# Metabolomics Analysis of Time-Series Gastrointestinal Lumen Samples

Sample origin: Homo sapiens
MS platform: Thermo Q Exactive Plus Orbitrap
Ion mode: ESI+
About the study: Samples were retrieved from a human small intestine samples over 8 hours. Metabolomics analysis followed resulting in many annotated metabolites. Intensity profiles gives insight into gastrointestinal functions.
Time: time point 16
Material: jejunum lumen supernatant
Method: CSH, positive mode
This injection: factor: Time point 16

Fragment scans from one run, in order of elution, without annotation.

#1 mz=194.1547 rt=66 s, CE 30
* 194.1547 (100)
* 135.0445 (6)
* 98.0603 (1)
* 104.0708 (1)

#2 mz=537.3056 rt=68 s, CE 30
* 537.3055 (100)
* 197.0469 (9)
* 407.3180 (2)
* 331.7036 (2)
* 227.0057 (2)

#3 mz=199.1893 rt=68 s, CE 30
* 199.1894 (100)
* 74.0967 (1)

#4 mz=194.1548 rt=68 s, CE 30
* 194.1547 (100)
* 135.0446 (6)
* 98.0603 (1)

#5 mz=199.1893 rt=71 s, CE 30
* 199.1894 (100)
* 74.0967 (1)
* 100.0759 (1)

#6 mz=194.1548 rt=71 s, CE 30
* 194.1546 (100)
* 135.0444 (6)
* 98.0602 (1)

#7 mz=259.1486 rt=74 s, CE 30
* 118.8885 (100)
* 236.0474 (92)
* 124.9383 (86)

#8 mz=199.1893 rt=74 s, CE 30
* 199.1894 (100)
* 74.0966 (1)

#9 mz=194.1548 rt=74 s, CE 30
* 194.1546 (100)
* 135.0446 (6)
* 98.0603 (1)

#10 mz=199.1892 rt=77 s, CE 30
* 199.1892 (100)
* 74.0968 (1)
* 83.0857 (1)
* 100.0761 (1)

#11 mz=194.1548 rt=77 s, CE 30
* 194.1545 (100)
* 135.0444 (6)
* 98.0599 (1)

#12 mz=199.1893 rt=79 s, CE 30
* 199.1894 (100)
* 74.0967 (1)
